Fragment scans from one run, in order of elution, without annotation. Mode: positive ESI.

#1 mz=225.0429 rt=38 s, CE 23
225.0425 ... 100
202.0657 ... 61
183.2072 ... 36
92.9440 ... 38
71.0499 ... 37

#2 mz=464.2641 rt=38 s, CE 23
297.7795 ... 85
163.9466 ... 85
152.1377 ... 100
108.0623 ... 94
94.8650 ... 87

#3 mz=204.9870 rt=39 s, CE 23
204.9869 ... 100
202.0890 ... 18
134.0979 ... 10
88.9783 ... 18
65.9291 ... 9
61.9972 ... 9
51.9624 ... 11

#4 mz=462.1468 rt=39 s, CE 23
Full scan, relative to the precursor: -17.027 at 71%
446.6576 ... 83
367.2862 ... 74
261.2836 ... 85
223.7740 ... 100
165.9825 ... 91
152.1824 ... 82
117.9124 ... 70
93.8999 ... 82
78.8938 ... 71
70.9054 ... 93

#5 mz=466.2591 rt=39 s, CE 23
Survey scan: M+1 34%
298.3120 ... 100
83.0071 ... 67
55.0275 ... 68
52.9223 ... 85

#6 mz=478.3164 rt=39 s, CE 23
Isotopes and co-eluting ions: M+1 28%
349.7204 ... 64
249.8851 ... 51
240.1422 ... 52
202.0889 ... 100
139.0133 ... 48
134.1360 ... 50

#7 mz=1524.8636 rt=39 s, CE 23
1232.8533 ... 54
1015.0054 ... 66
430.0685 ... 58
418.5077 ... 49
342.1646 ... 57
321.4620 ... 53
301.9319 ... 59
270.7617 ... 59
236.0549 ... 51
202.0889 ... 100
190.8604 ... 49
167.4993 ... 52
158.7452 ... 47

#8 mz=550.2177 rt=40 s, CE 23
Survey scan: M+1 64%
388.7584 ... 79
319.7800 ... 100
204.1310 ... 86
158.1660 ... 86
144.0784 ... 89
128.1145 ... 81
84.0042 ... 87

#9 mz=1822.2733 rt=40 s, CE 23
1351.4240 ... 87
994.1351 ... 86
850.9227 ... 87
810.0588 ... 100
708.7344 ... 89
674.0182 ... 92
590.0649 ... 86
561.2899 ... 84

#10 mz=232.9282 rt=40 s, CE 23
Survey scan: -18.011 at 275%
156.1174 ... 51
111.0994 ... 57
88.9782 ... 100
61.0474 ... 49

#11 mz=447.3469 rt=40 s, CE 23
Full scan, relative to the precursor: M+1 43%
429.1445 ... 76
396.3380 ... 59
202.0890 ... 100
120.0368 ... 52
77.9941 ... 54
73.9814 ... 48

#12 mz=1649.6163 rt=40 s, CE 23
1493.2864 ... 70
1424.3485 ... 54
1402.6595 ... 65
1070.4120 ... 53
400.7661 ... 55
202.0889 ... 100
151.7785 ... 53

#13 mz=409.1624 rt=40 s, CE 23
409.1614 ... 100
269.8116 ... 23
202.0889 ... 46
189.1141 ... 29
161.1561 ... 20
160.9522 ... 22
157.0502 ... 22

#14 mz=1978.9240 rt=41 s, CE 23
1934.8456 ... 100
1597.6206 ... 75
1132.8741 ... 74
240.1031 ... 70
221.9212 ... 65
193.2727 ... 95
184.6418 ... 75
170.0627 ... 76
155.5903 ... 71

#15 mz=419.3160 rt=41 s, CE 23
321.7577 ... 82
205.3305 ... 74
103.1192 ... 75
94.0537 ... 89
93.7098 ... 88
79.3907 ... 84
68.4489 ... 74
67.4755 ... 78
67.3221 ... 84
56.7938 ... 100
51.6429 ... 95

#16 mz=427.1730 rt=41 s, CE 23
427.1730 ... 100
279.0334 ... 26
209.9630 ... 23
162.1204 ... 26
121.9736 ... 28
98.1160 ... 30

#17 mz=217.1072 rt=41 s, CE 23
217.1066 ... 100
155.0702 ... 17
75.0044 ... 17

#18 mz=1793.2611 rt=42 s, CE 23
1252.8326 ... 71
310.4714 ... 64
289.6639 ... 79
265.0229 ... 52
204.6719 ... 64
202.0656 ... 100
187.3062 ... 55
181.9867 ... 68

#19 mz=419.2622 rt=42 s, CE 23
329.9178 ... 90
309.8864 ... 86
236.0224 ... 91
226.9119 ... 86
196.9684 ... 96
185.1547 ... 85
172.0798 ... 78
152.8802 ... 100
109.9164 ... 85
102.9303 ... 82
88.8924 ... 85

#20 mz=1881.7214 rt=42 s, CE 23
1856.0862 ... 100
1648.5255 ... 94
1322.9587 ... 90
1117.3246 ... 97
1094.5518 ... 95
1081.9412 ... 90
744.4187 ... 91
599.7548 ... 85
567.1523 ... 82
427.2204 ... 82
395.3748 ... 85
357.9874 ... 86
298.1873 ... 88
246.4021 ... 90
236.6066 ... 80
216.5847 ... 84
214.4521 ... 82
199.6332 ... 80

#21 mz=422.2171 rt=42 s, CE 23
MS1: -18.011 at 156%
385.9522 ... 98
308.9394 ... 80
304.7016 ... 99
243.8840 ... 90
104.0058 ... 98
85.0153 ... 100
73.0391 ... 92
60.0165 ... 84

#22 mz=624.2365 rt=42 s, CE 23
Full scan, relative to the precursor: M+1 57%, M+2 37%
591.1116 ... 85
579.3799 ... 85
518.3205 ... 80
239.0953 ... 100
154.1029 ... 78
135.9142 ... 70
134.1084 ... 91
111.9132 ... 76

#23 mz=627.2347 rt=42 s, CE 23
385.0842 ... 81
164.8260 ... 89
102.5644 ... 85
95.6105 ... 71
81.6241 ... 100
80.9696 ... 79
79.1365 ... 85
69.1583 ... 80

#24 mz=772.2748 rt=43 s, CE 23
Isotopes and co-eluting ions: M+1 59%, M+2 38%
479.8523 ... 97
369.1201 ... 93
351.3719 ... 85
324.1971 ... 79
298.7398 ... 84
295.1024 ... 100
168.9887 ... 79
161.0271 ... 74

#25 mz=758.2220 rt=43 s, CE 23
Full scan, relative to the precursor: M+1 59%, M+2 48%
758.2222 ... 9
534.7623 ... 5
503.1060 ... 57
429.0887 ... 56
415.0363 ... 43
359.0280 ... 38
355.0696 ... 41
341.0180 ... 12
299.0616 ... 100
295.1036 ... 6
281.0511 ... 23
239.0949 ... 22
225.0432 ... 13
221.0845 ... 11
149.0454 ... 5
117.9151 ... 4
91.0573 ... 5

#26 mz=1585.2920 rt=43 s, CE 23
1389.7167 ... 99
990.6492 ... 100
909.7419 ... 77
384.3664 ... 86
281.5448 ... 79
265.5002 ... 77

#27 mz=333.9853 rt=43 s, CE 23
305.4835 ... 84
276.7256 ... 100
233.4626 ... 99
77.2188 ... 80
76.7375 ... 83
75.5647 ... 77
65.3043 ... 83
63.3358 ... 91
63.1882 ... 73
61.2281 ... 80
55.2924 ... 81
52.3487 ... 79
51.9974 ... 77
51.8850 ... 85

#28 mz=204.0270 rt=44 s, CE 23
204.0264 ... 100
200.2219 ... 18
85.0010 ... 17

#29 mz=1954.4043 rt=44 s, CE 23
1130.3125 ... 94
701.6519 ... 90
507.0653 ... 100

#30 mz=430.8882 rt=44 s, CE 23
406.7708 ... 30
361.0269 ... 100
360.0311 ... 37
142.1002 ... 29
69.0819 ... 28
65.9176 ... 37
61.0772 ... 27
56.9595 ... 29

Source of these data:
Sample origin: Homo sapiens
Instrument: Thermo Orbitrap Exploris 240
Study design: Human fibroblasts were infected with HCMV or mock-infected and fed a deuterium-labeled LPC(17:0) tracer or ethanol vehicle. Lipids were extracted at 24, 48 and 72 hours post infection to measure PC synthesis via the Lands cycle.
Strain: HFF-hTERT fibroblasts
Time: 48 hours post infection
Material: cultured fibroblast cells
Treatment: HCMV infection (TB40/E-GFP)
Sample: chromatography: Reversed phase; Phenomenex Kinetex C18 (100 x 2.1mm,2.6um)
Title: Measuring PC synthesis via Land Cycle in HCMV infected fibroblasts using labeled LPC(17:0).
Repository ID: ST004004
